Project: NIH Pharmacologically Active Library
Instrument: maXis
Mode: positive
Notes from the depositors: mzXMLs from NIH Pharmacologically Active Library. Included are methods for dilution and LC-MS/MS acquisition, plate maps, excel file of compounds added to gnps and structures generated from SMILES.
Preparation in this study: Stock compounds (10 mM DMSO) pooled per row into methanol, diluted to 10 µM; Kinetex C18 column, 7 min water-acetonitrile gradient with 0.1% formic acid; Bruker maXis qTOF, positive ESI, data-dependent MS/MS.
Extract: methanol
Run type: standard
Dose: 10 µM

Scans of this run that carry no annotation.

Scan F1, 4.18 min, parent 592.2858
pico 326.1444 intens. 24
pico 315.1449 intens. 26
pico 314.1440 intens. 35
pico 305.1424 intens. 20
pico 298.1229 intens. 31
pico 297.1211 intens. 100
pico 291.1102 intens. 23
pico 282.1580 intens. 35
pico 278.1544 intens. 42
pico 270.1478 intens. 26
pico 267.1485 intens. 21
pico 266.1336 intens. 22
pico 265.1306 intens. 84
pico 257.1320 intens. 22
pico 256.1462 intens. 35
pico 253.1298 intens. 22
pico 245.1291 intens. 84
pico 239.1164 intens. 20
pico 233.1316 intens. 27
pico 230.1327 intens. 24
pico 222.0915 intens. 60
pico 212.1030 intens. 47

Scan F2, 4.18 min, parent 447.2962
pico 445.2679 intens. 60
pico 444.2017 intens. 79
pico 437.3195 intens. 100
pico 423.7327 intens. 96
pico 360.1694 intens. 33
pico 352.9796 intens. 54
pico 344.8302 intens. 69
pico 342.1410 intens. 31
pico 306.0540 intens. 48
pico 274.7286 intens. 27
pico 268.9203 intens. 79
pico 263.1741 intens. 69
pico 251.9405 intens. 77
pico 230.1478 intens. 69
pico 209.0069 intens. 67
pico 202.0985 intens. 62
pico 201.9994 intens. 79
pico 185.0577 intens. 65
pico 177.0001 intens. 81
pico 163.0759 intens. 69
pico 152.0544 intens. 31
pico 140.1551 intens. 77

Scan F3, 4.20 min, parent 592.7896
pico 578.2810 intens. 32
pico 387.6840 intens. 28
pico 364.6862 intens. 30
pico 315.1531 intens. 30
pico 297.1227 intens. 100
pico 278.1631 intens. 37
pico 267.1402 intens. 34
pico 265.1277 intens. 50
pico 257.1302 intens. 27
pico 256.1429 intens. 80
pico 253.1140 intens. 29
pico 247.1289 intens. 33
pico 242.1304 intens. 30
pico 239.1188 intens. 69
pico 233.1376 intens. 73
pico 229.1366 intens. 40
pico 222.0903 intens. 54
pico 214.0904 intens. 27
pico 213.1055 intens. 28
pico 206.0659 intens. 82
pico 180.0833 intens. 67
pico 168.1783 intens. 28

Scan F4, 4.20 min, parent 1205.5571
pico 892.4232 intens. 15
pico 891.4106 intens. 31
pico 828.2302 intens. 15
pico 796.6486 intens. 20
pico 747.8804 intens. 27
pico 674.8831 intens. 17
pico 619.2778 intens. 15
pico 578.2634 intens. 30
pico 577.2960 intens. 100
pico 568.2764 intens. 16
pico 566.0675 intens. 17
pico 557.2138 intens. 18
pico 486.1757 intens. 16
pico 400.2585 intens. 21
pico 398.4885 intens. 23
pico 382.1270 intens. 15
pico 308.0979 intens. 23
pico 304.1315 intens. 17
pico 281.1728 intens. 17
pico 253.1805 intens. 18
pico 240.9179 intens. 19
pico 210.8873 intens. 19

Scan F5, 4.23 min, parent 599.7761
pico 569.2831 intens. 20
pico 552.2489 intens. 24
pico 524.2713 intens. 27
pico 311.1389 intens. 19
pico 298.1263 intens. 23
pico 297.1228 intens. 100
pico 296.1408 intens. 27
pico 286.1538 intens. 17
pico 285.1476 intens. 21
pico 279.1140 intens. 22
pico 278.1508 intens. 16
pico 269.1501 intens. 25
pico 269.1373 intens. 16
pico 269.1293 intens. 17
pico 268.1462 intens. 17
pico 268.1175 intens. 24
pico 263.1345 intens. 38
pico 257.1103 intens. 19
pico 254.1168 intens. 33
pico 253.0952 intens. 18
pico 207.0692 intens. 25
pico 206.0692 intens. 24

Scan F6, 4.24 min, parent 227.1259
pico 225.1808 intens. 44
pico 222.1386 intens. 45
pico 208.0557 intens. 44
pico 203.0363 intens. 14
pico 196.0971 intens. 45
pico 191.9578 intens. 38
pico 186.1072 intens. 41
pico 182.0968 intens. 38
pico 181.9411 intens. 32
pico 174.9855 intens. 46
pico 166.9598 intens. 49
pico 165.9736 intens. 55
pico 158.0921 intens. 47
pico 156.9705 intens. 32
pico 138.9618 intens. 100
pico 132.9043 intens. 29
pico 118.9604 intens. 32
pico 114.0901 intens. 42
pico 104.9601 intens. 29
pico 97.9955 intens. 27
pico 91.0496 intens. 33

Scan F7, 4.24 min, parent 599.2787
pico 570.2944 intens. 9
pico 569.2891 intens. 9
pico 552.2566 intens. 8
pico 419.7035 intens. 13
pico 314.1550 intens. 14
pico 298.1231 intens. 17
pico 297.1226 intens. 100
pico 285.1477 intens. 22
pico 280.1135 intens. 11
pico 279.1089 intens. 12
pico 274.1576 intens. 21
pico 269.1412 intens. 9
pico 269.1161 intens. 10
pico 268.1432 intens. 16
pico 263.1335 intens. 18
pico 254.1261 intens. 17
pico 251.1190 intens. 15
pico 245.1282 intens. 10
pico 240.1247 intens. 12
pico 229.1313 intens. 18
pico 206.0639 intens. 20
pico 151.0512 intens. 9

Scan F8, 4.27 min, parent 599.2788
pico 569.2844 intens. 24
pico 437.6985 intens. 14
pico 420.2018 intens. 16
pico 419.7018 intens. 15
pico 298.1228 intens. 42
pico 297.1211 intens. 100
pico 296.1325 intens. 24
pico 285.1453 intens. 48
pico 279.1112 intens. 50
pico 275.3394 intens. 16
pico 269.1246 intens. 18
pico 268.1379 intens. 16
pico 254.1202 intens. 54
pico 253.1077 intens. 13
pico 246.1261 intens. 37
pico 245.1247 intens. 27
pico 240.1245 intens. 32
pico 229.1298 intens. 16
pico 217.1313 intens. 20
pico 205.0596 intens. 20
pico 198.0529 intens. 14
pico 151.0486 intens. 18

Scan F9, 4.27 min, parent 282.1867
pico 263.9044 intens. 16
pico 217.8961 intens. 20
pico 214.1283 intens. 18
pico 213.1479 intens. 18
pico 212.1437 intens. 19
pico 210.1249 intens. 17
pico 206.8486 intens. 24
pico 203.0759 intens. 18
pico 196.0942 intens. 15
pico 185.1146 intens. 38
pico 184.1127 intens. 100
pico 183.0030 intens. 24
pico 182.0999 intens. 24
pico 181.9195 intens. 26
pico 180.9811 intens. 17
pico 171.1026 intens. 15
pico 169.0872 intens. 23
pico 163.1954 intens. 14
pico 156.9430 intens. 23
pico 155.9347 intens. 20
pico 154.0638 intens. 38
pico 136.0780 intens. 16

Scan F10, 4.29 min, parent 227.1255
pico 209.1536 intens. 52
pico 189.1223 intens. 34
pico 185.1037 intens. 35
pico 184.9819 intens. 46
pico 184.1112 intens. 40
pico 176.9842 intens. 46
pico 156.9709 intens. 100
pico 140.0608 intens. 32
pico 138.9535 intens. 28
pico 120.9553 intens. 32
pico 115.0338 intens. 55
pico 109.0675 intens. 42
pico 101.9456 intens. 35
pico 74.9703 intens. 36

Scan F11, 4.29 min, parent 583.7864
pico 548.7513 intens. 37
pico 520.2985 intens. 43
pico 520.2606 intens. 73
pico 493.2759 intens. 54
pico 492.2694 intens. 62
pico 404.6707 intens. 36
pico 394.1733 intens. 39
pico 387.1903 intens. 41
pico 367.3707 intens. 38
pico 298.1350 intens. 64
pico 297.1227 intens. 86
pico 295.1461 intens. 37
pico 253.1333 intens. 36
pico 245.1280 intens. 74
pico 244.1251 intens. 39
pico 238.1283 intens. 100
pico 235.1265 intens. 38
pico 231.1211 intens. 41
pico 229.1163 intens. 48
pico 224.1313 intens. 70
pico 206.0683 intens. 41
pico 180.8927 intens. 39

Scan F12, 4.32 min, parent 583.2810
pico 562.1154 intens. 24
pico 537.2586 intens. 30
pico 520.2476 intens. 35
pico 487.7480 intens. 26
pico 443.4511 intens. 23
pico 404.2064 intens. 25
pico 400.7564 intens. 24
pico 332.8790 intens. 29
pico 307.1378 intens. 23
pico 298.1249 intens. 38
pico 297.1209 intens. 100
pico 269.1438 intens. 94
pico 261.1342 intens. 62
pico 251.1166 intens. 29
pico 247.1341 intens. 25
pico 224.1293 intens. 38
pico 210.0844 intens. 21
pico 206.0632 intens. 56
pico 187.0314 intens. 25
pico 167.0136 intens. 22
pico 133.0717 intens. 22
pico 121.0779 intens. 22
